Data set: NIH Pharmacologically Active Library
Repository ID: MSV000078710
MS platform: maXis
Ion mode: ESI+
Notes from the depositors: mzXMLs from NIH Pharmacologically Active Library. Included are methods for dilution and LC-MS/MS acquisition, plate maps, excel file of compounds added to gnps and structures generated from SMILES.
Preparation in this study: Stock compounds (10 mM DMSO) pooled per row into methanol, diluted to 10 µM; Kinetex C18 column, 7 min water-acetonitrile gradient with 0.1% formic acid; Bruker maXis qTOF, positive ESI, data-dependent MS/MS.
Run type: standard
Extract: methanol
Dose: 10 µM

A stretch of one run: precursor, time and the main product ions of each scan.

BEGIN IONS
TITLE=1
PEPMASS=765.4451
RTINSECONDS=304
222.970 3
241.107 3
272.067 3
273.142 3
275.327 3
281.835 4
283.796 2
308.322 3
368.242 3
393.740 3
394.099 2
394.211 100
394.728 3
395.212 31
396.214 12
397.216 5
398.246 2
435.043 3
435.724 3
459.920 2
477.874 3
508.750 3
END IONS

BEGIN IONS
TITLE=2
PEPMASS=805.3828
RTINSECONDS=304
135.008 8
208.083 7
249.188 7
269.339 7
308.015 7
321.796 6
329.240 6
348.203 7
363.089 10
372.228 32
373.237 10
373.763 6
390.126 6
402.125 7
434.153 100
434.794 7
435.150 41
436.150 42
437.161 16
437.188 26
438.202 11
590.846 7
END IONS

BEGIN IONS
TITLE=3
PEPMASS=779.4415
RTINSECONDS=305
129.068 14
130.070 18
133.988 18
161.011 18
225.020 16
225.863 19
249.118 16
301.158 23
302.223 17
315.020 15
315.161 19
322.882 13
372.230 100
373.224 16
373.250 18
421.001 17
551.124 16
559.087 16
590.241 15
621.699 18
694.009 20
696.131 14
END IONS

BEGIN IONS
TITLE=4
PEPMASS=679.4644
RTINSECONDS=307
133.985 2
212.017 2
256.164 2
307.135 2
331.200 2
372.232 2
392.702 2
396.284 2
405.117 2
465.971 3
473.880 2
523.127 2
524.270 2
545.383 2
548.828 2
582.828 2
626.279 2
639.135 2
642.314 2
664.794 2
677.670 2
679.459 100
END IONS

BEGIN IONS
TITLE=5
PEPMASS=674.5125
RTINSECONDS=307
180.227 65
216.931 49
304.900 47
309.095 73
372.232 60
375.767 47
377.045 53
395.060 73
404.856 96
424.488 100
426.114 65
455.300 56
471.137 47
509.990 64
526.012 69
539.736 58
548.525 82
554.602 78
574.449 51
608.814 55
610.760 53
672.356 76
END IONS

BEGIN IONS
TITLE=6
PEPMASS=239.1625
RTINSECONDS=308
100.086 44
105.042 34
115.963 38
119.080 34
120.071 22
123.033 27
128.944 23
138.956 22
144.092 29
153.024 24
156.080 26
156.107 15
171.007 25
171.100 100
172.112 20
176.993 16
182.095 23
184.104 34
186.978 26
189.912 27
212.110 21
218.044 24
END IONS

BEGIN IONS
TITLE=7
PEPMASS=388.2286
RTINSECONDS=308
87.049 51
105.075 49
129.070 100
145.117 49
157.118 51
165.063 47
166.077 46
178.079 54
179.086 84
180.083 53
184.117 59
192.087 61
207.110 46
209.094 46
221.099 48
231.031 49
253.096 83
254.110 46
258.114 54
282.139 49
315.098 48
327.099 53
END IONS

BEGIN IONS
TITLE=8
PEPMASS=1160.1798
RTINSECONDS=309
149.993 17
152.109 17
211.985 21
215.220 16
226.941 16
237.108 24
239.159 100
240.166 39
241.067 18
241.946 17
285.102 18
328.771 21
437.205 21
447.301 20
601.797 18
705.690 15
723.295 18
791.564 15
968.655 18
991.611 18
998.404 18
1131.046 16
END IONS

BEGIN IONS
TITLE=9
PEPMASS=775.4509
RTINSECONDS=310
129.066 8
177.982 9
192.091 11
207.119 10
221.763 10
231.809 9
262.140 9
279.860 8
286.105 9
355.889 10
371.228 8
388.226 100
389.224 28
397.224 8
409.157 10
432.796 13
455.878 9
476.101 8
523.833 10
550.807 8
558.843 9
632.536 9
END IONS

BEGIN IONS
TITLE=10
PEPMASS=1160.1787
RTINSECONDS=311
84.091 54
107.965 56
135.006 41
154.097 49
193.894 46
237.104 100
237.145 46
239.160 100
240.163 53
241.117 43
242.145 36
242.928 46
364.053 48
408.912 44
581.815 47
698.397 53
715.932 42
798.900 47
946.642 48
972.637 38
975.737 37
1121.741 37
END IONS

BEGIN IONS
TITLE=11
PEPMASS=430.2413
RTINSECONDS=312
129.073 32
133.065 100
175.186 32
189.981 35
193.132 39
195.096 36
214.091 38
214.977 36
246.103 27
247.159 32
251.127 25
269.134 38
274.100 36
283.163 38
290.899 32
293.195 44
299.179 28
339.189 30
353.187 33
361.142 25
385.361 25
407.195 25
END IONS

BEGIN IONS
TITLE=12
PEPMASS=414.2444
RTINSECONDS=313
83.974 20
102.089 32
104.065 27
105.073 27
107.086 31
119.083 100
128.060 35
135.080 26
137.970 28
141.069 20
148.086 28
151.080 32
178.072 30
221.230 27
254.107 29
272.166 21
272.852 21
288.903 32
290.193 27
378.918 21
385.244 21
396.252 24
END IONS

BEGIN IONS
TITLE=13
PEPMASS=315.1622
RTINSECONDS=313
121.070 45
126.014 44
145.078 48
154.017 100
154.059 46
157.038 49
163.107 41
173.995 60
178.883 42
192.077 44
194.957 39
197.076 42
200.898 66
203.096 43
210.103 49
239.010 44
254.898 44
260.048 39
262.043 41
262.904 56
276.901 62
296.205 64
END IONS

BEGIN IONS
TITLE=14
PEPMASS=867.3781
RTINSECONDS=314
58.039 4
219.068 3
263.069 3
335.110 4
340.844 3
375.747 3
382.763 4
385.834 3
436.127 4
437.191 6
438.186 4
453.166 100
454.168 17
455.172 14
456.166 9
456.899 3
501.165 3
530.083 3
577.712 3
588.082 3
607.327 3
685.225 3
END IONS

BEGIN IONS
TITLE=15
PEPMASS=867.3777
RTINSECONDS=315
107.967 3
161.014 4
192.124 4
400.109 3
437.169 3
437.198 4
447.764 3
451.076 3
452.307 3
452.888 3
453.166 100
453.339 3
453.392 4
454.005 4
454.168 23
455.174 13
456.169 3
456.776 3
457.174 3
505.873 3
546.486 3
693.215 4
END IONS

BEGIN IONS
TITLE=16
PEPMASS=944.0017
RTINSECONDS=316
181.094 43
245.058 31
268.971 38
346.923 34
355.078 50
427.006 28
437.186 100
438.204 35
460.365 27
532.079 28
556.831 30
571.772 30
655.380 44
656.196 34
673.667 30
681.033 32
724.292 29
730.670 34
761.158 27
783.037 32
852.246 27
943.994 35
END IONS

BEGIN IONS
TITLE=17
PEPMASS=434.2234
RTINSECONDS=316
91.058 48
105.071 40
107.086 30
119.086 73
128.058 29
129.069 100
135.077 28
136.085 35
150.086 33
150.103 41
155.012 28
181.877 30
183.974 29
189.923 34
190.058 33
194.965 38
241.083 37
254.104 37
273.113 39
277.180 31
303.120 80
377.223 30
END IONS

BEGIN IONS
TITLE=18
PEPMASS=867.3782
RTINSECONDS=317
235.186 18
301.203 17
313.200 23
327.967 19
335.741 21
360.054 16
402.869 21
434.811 17
446.178 18
453.165 100
454.172 53
455.169 15
455.175 34
455.206 19
478.920 19
489.057 17
493.137 19
553.825 17
577.234 18
748.684 19
755.726 18
796.798 18
END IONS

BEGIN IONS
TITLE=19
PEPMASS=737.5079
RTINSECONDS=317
169.936 11
197.858 12
223.093 8
325.194 7
335.865 8
365.274 10
393.310 8
437.193 20
438.202 9
440.161 8
464.731 10
469.890 8
480.136 9
536.906 10
538.387 11
569.200 13
588.232 7
612.277 9
637.220 8
670.576 8
708.634 8
737.505 100
END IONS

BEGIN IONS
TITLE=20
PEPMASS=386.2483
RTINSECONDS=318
105.007 55
105.071 100
135.112 69
139.137 48
147.114 71
185.896 89
191.105 43
196.106 45
223.164 65
225.152 55
250.119 48
253.980 52
256.904 48
260.159 51
282.096 77
284.925 51
291.147 49
308.141 62
327.160 65
338.980 57
343.241 60
352.152 57
END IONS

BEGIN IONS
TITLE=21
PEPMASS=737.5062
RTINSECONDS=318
206.054 7
221.111 8
226.950 10
307.872 6
391.701 5
432.834 5
438.196 11
474.804 6
486.806 6
497.673 6
507.871 5
510.935 8
536.657 5
537.459 7
563.350 5
575.099 7
652.408 5
663.338 5
671.602 5
676.692 5
708.003 5
737.504 100
END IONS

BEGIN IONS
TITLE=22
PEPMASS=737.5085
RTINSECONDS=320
126.999 4
177.133 5
256.158 4
261.937 5
273.152 3
328.101 4
329.223 4
333.215 5
393.780 6
423.133 4
433.215 3
437.176 3
438.188 4
475.160 5
533.498 3
547.785 4
554.401 3
565.081 5
615.739 5
619.122 5
731.595 3
737.499 100
END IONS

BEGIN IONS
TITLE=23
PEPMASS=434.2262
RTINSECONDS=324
91.053 16
129.068 67
130.973 16
153.072 16
155.084 17
165.070 40
178.073 47
194.101 42
204.090 20
206.107 33
221.090 25
229.093 18
232.134 16
241.100 26
253.101 34
254.108 42
255.111 35
256.121 19
298.144 27
299.143 23
312.161 16
434.223 100
END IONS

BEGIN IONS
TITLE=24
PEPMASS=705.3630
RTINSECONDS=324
154.190 30
160.141 28
204.122 32
262.968 27
264.064 31
269.924 26
291.184 31
303.127 26
310.104 36
331.201 29
352.353 35
426.767 29
429.172 33
437.194 100
438.193 42
445.118 35
455.228 30
463.937 28
465.907 33
516.157 40
536.140 31
623.100 29
END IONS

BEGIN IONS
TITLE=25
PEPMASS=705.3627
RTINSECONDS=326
107.965 34
135.003 47
320.862 28
358.209 47
364.212 41
392.817 28
396.843 39
406.167 48
410.221 35
437.197 100
438.185 76
439.213 34
440.992 33
445.820 42
451.122 38
474.006 36
487.978 44
495.836 34
498.743 43
582.799 34
615.684 30
658.364 29
END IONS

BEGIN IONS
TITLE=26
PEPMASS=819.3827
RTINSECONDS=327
158.967 36
203.065 22
208.096 35
220.931 25
259.100 32
268.015 31
303.085 31
348.872 19
433.260 18
437.196 100
437.408 19
441.711 38
468.212 25
483.784 25
541.735 30
566.766 34
568.459 29
577.851 20
620.058 24
657.736 19
676.199 30
816.549 22
END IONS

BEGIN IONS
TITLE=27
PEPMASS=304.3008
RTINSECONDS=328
50.010 14
91.054 60
91.076 12
92.063 12
129.066 16
134.105 12
140.915 19
146.101 14
169.094 14
176.913 21
180.014 11
181.869 13
189.148 15
193.985 19
199.018 19
212.234 100
213.244 14
217.911 12
252.925 16
263.120 17
272.172 18
290.905 14
END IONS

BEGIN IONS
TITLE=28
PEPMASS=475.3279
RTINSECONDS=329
184.909 55
202.106 84
202.892 45
208.921 87
213.076 65
214.954 100
228.888 66
262.136 53
275.089 69
297.130 50
297.192 76
305.888 81
340.106 40
342.857 56
361.252 66
363.286 52
395.294 63
405.974 50
413.893 68
423.152 44
468.690 37
473.351 66
END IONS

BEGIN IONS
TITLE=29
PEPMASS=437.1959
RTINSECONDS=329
105.068 56
123.099 61
133.065 100
134.066 61
135.087 71
140.920 71
143.000 57
170.994 71
171.101 64
176.170 74
177.910 54
178.083 66
197.013 73
241.877 76
275.076 51
280.080 66
293.004 51
295.192 74
304.121 57
339.871 73
403.992 61
418.266 56
END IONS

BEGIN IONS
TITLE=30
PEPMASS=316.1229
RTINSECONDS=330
105.034 47
107.082 100
116.108 39
121.063 45
133.073 51
134.980 49
138.863 48
173.137 46
189.074 52
190.022 39
190.082 40
195.096 57
208.941 52
223.069 44
226.027 49
227.019 52
234.953 57
243.040 40
253.156 47
263.236 42
273.119 50
297.237 46
END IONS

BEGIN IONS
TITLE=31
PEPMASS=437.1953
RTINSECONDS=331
105.067 27
120.082 27
133.062 100
133.101 30
134.061 25
151.075 36
165.024 27
179.088 25
189.016 26
202.111 36
228.118 25
261.177 27
267.858 25
277.077 32
299.021 31
323.187 29
324.874 27
328.173 30
331.103 25
335.204 26
350.338 27
355.915 33
END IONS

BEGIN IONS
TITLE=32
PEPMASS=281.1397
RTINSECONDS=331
105.064 43
107.086 41
133.064 100
134.069 63
136.120 45
150.017 40
168.998 50
177.033 24
191.003 32
196.131 35
217.166 27
226.093 45
227.085 31
238.816 16
246.162 29
255.947 54
256.014 13
258.268 33
END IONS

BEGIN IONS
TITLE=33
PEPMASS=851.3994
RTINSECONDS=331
96.897 11
107.967 10
156.005 9
225.035 11
245.104 9
263.056 11
285.109 8
295.934 11
340.873 8
342.850 8
363.082 8
390.996 8
428.356 8
437.187 100
438.191 32
439.198 10
440.193 8
554.874 9
579.206 10
580.773 11
596.948 9
733.938 8
END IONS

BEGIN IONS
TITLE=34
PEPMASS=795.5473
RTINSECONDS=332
136.083 13
174.095 13
184.123 10
190.132 11
298.126 11
301.075 14
320.987 11
354.804 11
370.829 13
462.404 15
509.765 12
520.135 11
544.328 13
554.747 11
561.259 11
565.786 12
573.014 15
592.463 13
632.966 10
644.779 11
774.250 11
795.542 100
END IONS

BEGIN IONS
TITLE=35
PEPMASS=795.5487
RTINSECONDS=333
207.096 27
277.170 21
324.174 36
353.134 20
353.890 17
360.942 25
390.135 21
391.158 22
435.176 24
437.179 20
441.117 21
507.180 18
531.541 38
532.717 20
591.195 19
592.260 20
624.328 17
644.880 18
647.475 23
657.787 25
664.266 17
795.541 100
END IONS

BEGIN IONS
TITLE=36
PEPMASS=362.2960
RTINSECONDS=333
101.026 51
102.092 54
113.863 60
123.118 100
126.887 41
159.053 55
203.116 51
243.034 40
257.086 39
258.124 40
266.102 42
279.098 46
283.267 42
287.082 39
301.172 50
303.113 48
317.143 51
318.142 49
323.151 45
335.153 77
336.171 42
340.313 82
END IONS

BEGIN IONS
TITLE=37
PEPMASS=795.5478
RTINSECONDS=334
129.988 25
223.914 15
243.154 18
316.151 18
377.060 15
382.880 15
386.131 19
435.176 17
460.787 13
473.858 12
485.717 13
514.946 16
533.047 16
536.808 16
553.182 15
573.152 15
620.544 16
624.890 15
624.944 15
685.975 18
739.730 16
795.543 100
END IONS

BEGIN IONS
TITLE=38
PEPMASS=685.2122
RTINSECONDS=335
69.934 11
176.005 14
224.125 13
227.842 16
243.229 16
256.135 17
271.175 13
279.025 11
298.037 22
319.064 14
339.075 16
339.273 12
341.175 13
345.886 12
351.132 11
352.110 14
354.096 100
355.097 37
356.092 57
357.080 12
358.168 14
415.340 12
END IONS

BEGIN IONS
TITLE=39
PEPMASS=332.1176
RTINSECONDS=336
78.114 18
129.066 27
149.095 18
154.016 100
164.988 19
168.051 22
168.086 27
169.016 20
172.036 26
179.104 20
202.043 22
209.140 23
212.066 37
213.063 27
222.074 19
231.043 19
232.034 19
233.022 19
235.021 19
275.975 23
276.053 56
278.047 36
END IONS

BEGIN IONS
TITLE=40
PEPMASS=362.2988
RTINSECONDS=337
102.088 100
123.115 38
128.105 38
145.052 35
160.048 32
164.067 45
187.078 46
200.216 36
202.110 29
211.128 32
228.879 29
255.130 39
262.781 42
273.991 32
283.260 67
284.269 49
302.199 30
320.894 31
324.221 39
340.304 34
341.233 29
341.329 40
END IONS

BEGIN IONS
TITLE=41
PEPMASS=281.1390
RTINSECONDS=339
105.069 48
113.957 57
117.065 48
133.063 100
158.103 36
164.077 36
171.061 44
180.958 24
190.898 13
192.091 44
196.943 38
203.142 59
216.949 39
224.131 51
235.253 50
236.135 47
237.891 63
254.132 42
265.953 52
END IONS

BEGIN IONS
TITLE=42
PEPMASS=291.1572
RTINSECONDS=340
93.072 55
117.069 48
133.100 44
142.073 48
143.088 38
145.033 49
145.104 54
164.054 42
171.069 48
185.121 34
200.196 34
204.102 47
218.120 41
219.135 39
220.135 36
224.110 49
224.990 38
230.094 41
233.153 66
234.155 36
249.184 100
250.190 41
END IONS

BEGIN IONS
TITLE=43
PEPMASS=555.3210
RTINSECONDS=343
132.000 16
133.064 21
135.001 17
177.022 41
189.868 23
199.963 24
233.093 45
234.091 18
266.882 15
289.151 100
290.157 27
307.156 16
327.067 22
336.098 22
337.110 23
392.857 16
406.809 17
421.799 22
447.456 21
457.989 17
483.946 20
511.375 18
END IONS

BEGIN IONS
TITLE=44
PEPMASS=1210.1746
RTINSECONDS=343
133.978 9
153.085 12
233.097 20
240.280 8
245.070 8
289.153 100
290.157 18
291.130 12
291.157 9
307.162 8
308.165 8
427.961 9
518.729 9
677.044 9
756.557 13
797.961 9
829.322 8
877.585 8
893.137 14
986.910 9
993.593 12
1040.877 10
END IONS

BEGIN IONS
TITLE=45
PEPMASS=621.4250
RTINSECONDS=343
133.068 100
134.999 75
177.035 73
231.089 64
263.789 55
266.976 82
289.151 93
294.040 78
307.854 60
353.284 69
355.149 55
355.206 85
368.969 73
373.867 64
390.068 69
405.169 93
451.156 69
471.816 58
492.783 84
546.122 56
607.970 64
619.424 67
END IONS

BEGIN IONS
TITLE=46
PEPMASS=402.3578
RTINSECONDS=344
73.969 8
102.875 4
117.037 10
132.078 13
148.995 8
160.992 23
163.970 15
169.014 14
183.084 16
191.956 8
210.923 7
221.037 5
227.968 10
235.011 16
254.174 9
283.260 100
284.263 24
285.260 12
286.064 4
289.150 10
313.164 8
323.219 10
END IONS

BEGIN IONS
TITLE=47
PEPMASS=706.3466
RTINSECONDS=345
98.098 14
98.132 16
109.045 15
110.058 16
147.059 34
208.042 21
219.127 18
274.137 34
300.099 18
326.174 15
327.169 16
328.186 73
329.188 34
410.176 16
445.059 16
445.212 24
472.815 15
540.994 14
572.781 14
610.190 15
648.336 15
706.336 100
END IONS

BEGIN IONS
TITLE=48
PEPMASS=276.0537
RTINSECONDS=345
99.003 58
105.028 39
114.008 38
118.918 42
119.087 33
123.046 51
127.053 41
132.080 39
133.065 37
141.022 42
149.908 36
154.019 100
156.015 35
158.110 43
165.029 38
168.081 31
177.080 37
188.133 33
197.969 43
234.951 38
235.118 31
276.054 37
END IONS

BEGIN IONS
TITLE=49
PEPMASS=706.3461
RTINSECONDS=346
98.092 29
107.963 28
114.985 34
123.119 36
147.060 37
203.071 41
274.142 36
321.129 29
328.183 30
329.195 54
351.882 29
382.066 34
417.180 29
428.166 29
439.233 29
439.659 29
443.344 31
445.208 31
604.402 29
612.138 35
621.699 29
706.340 100
END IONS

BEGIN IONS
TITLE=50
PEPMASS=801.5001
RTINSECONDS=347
107.963 28
128.824 41
179.048 28
274.871 24
319.946 39
393.823 27
435.172 41
454.888 25
462.741 24
514.833 25
525.820 26
533.116 22
534.841 28
540.837 30
610.858 38
612.089 25
635.051 26
642.884 29
674.037 23
679.651 33
714.324 28
801.495 100
END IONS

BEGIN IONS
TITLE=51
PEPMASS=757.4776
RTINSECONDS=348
243.120 14
301.175 19
360.246 24
391.189 16
400.793 19
413.828 17
429.774 16
438.862 15
442.212 19
459.838 22
463.242 17
489.712 18
494.507 20
499.294 21
518.099 17
536.757 18
550.830 16
591.959 21
641.663 15
675.298 20
717.764 19
757.470 100
END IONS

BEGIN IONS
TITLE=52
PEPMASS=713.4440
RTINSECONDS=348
155.069 10
199.094 12
212.101 12
275.102 12
284.323 10
287.038 10
340.807 10
346.906 12
347.828 9
353.905 10
376.195 9
393.866 8
412.359 10
429.786 14
463.234 9
464.249 9
599.771 10
618.829 8
621.059 10
641.325 9
710.445 13
713.440 100
END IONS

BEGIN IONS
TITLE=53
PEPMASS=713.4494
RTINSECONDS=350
141.050 52
199.097 52
202.085 55
209.114 71
254.081 52
258.875 88
260.161 48
284.202 58
298.112 59
319.846 47
326.958 62
328.850 61
370.790 65
375.211 65
407.183 100
418.054 58
437.162 62
450.822 56
459.254 70
518.692 47
612.517 59
629.500 59
END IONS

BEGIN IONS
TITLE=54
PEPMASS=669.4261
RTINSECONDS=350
100.064 94
134.952 88
151.966 94
158.020 76
170.094 90
191.060 78
217.086 76
276.103 84
289.921 94
332.169 84
347.164 100
371.776 78
391.197 78
406.279 76
407.184 82
491.277 84
535.347 88
588.255 88
607.390 92
614.923 84
623.516 88
667.135 96
END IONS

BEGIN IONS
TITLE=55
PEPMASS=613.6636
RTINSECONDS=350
107.965 24
134.922 27
162.084 22
165.011 41
168.197 22
188.136 25
241.871 24
275.912 22
284.328 100
285.329 46
291.897 37
305.870 24
306.940 20
326.854 29
379.146 20
398.021 30
407.185 37
412.897 20
435.898 24
441.167 23
491.184 24
537.444 25
END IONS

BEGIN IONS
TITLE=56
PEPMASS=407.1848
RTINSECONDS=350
76.974 74
129.048 58
132.020 54
160.981 45
185.074 14
186.086 37
189.016 55
198.920 32
207.027 43
219.144 46
259.205 46
274.103 45
274.842 23
280.873 46
285.139 23
289.220 46
327.178 30
333.261 43
341.244 100
383.823 50
END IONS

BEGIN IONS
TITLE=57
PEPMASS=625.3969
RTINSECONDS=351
113.066 51
141.045 55
171.057 70
186.093 49
208.982 52
215.085 69
218.073 50
235.109 48
246.109 65
274.116 58
310.220 45
317.157 53
321.129 51
326.926 65
346.986 59
368.116 48
391.205 58
401.348 53
407.173 100
452.252 70
553.288 55
579.344 48
END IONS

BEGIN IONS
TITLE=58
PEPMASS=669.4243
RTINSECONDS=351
140.915 64
184.169 78
213.881 61
215.082 76
219.171 81
247.945 63
248.067 64
266.918 59
267.061 63
277.923 98
309.978 73
327.311 70
328.840 59
331.161 59
334.236 88
384.377 58
400.818 54
403.156 100
407.173 73
427.866 73
456.142 75
542.111 70
END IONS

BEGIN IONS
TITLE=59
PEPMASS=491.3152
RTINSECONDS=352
179.099 20
196.106 18
219.905 22
235.169 21
238.943 18
244.133 23
257.114 17
257.151 100
257.197 17
258.079 17
258.158 36
263.152 21
272.156 18
275.161 35
275.697 23
314.017 17
350.185 19
366.339 19
373.228 19
380.732 22
389.241 26
396.839 18
END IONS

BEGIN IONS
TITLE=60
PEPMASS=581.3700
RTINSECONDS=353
133.058 9
136.995 8
156.074 18
167.099 8
199.007 8
199.100 7
224.913 9
226.956 7
238.909 7
243.122 8
244.118 7
262.101 7
288.909 8
331.172 7
369.190 8
382.335 7
405.165 8
410.858 9
411.056 7
463.256 8
469.247 7
581.362 100
END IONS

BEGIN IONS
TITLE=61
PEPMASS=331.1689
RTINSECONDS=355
91.054 14
94.989 15
103.117 14
108.999 16
121.063 32
127.011 17
129.066 15
145.047 14
149.095 60
154.012 17
174.163 18
179.899 15
187.017 40
188.024 14
202.082 17
219.039 100
219.072 19
239.087 14
240.268 33
241.141 15
256.948 17
276.057 16
END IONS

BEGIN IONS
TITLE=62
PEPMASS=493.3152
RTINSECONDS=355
99.051 15
133.065 15
152.999 13
155.072 13
164.963 14
195.137 16
200.115 15
225.929 16
232.085 14
233.190 19
243.108 14
256.888 14
265.216 20
308.141 14
330.995 14
373.790 14
383.153 19
428.381 17
433.094 14
435.238 15
490.294 14
493.309 100
END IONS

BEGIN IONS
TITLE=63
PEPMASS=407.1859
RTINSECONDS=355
111.964 20
123.113 43
133.068 54
134.071 61
165.001 41
179.963 53
186.081 47
196.165 26
258.089 41
265.067 37
277.057 62
277.094 61
286.347 62
307.198 23
310.167 37
329.190 25
331.897 47
337.984 55
341.230 35
347.283 35
405.209 31
405.257 100
END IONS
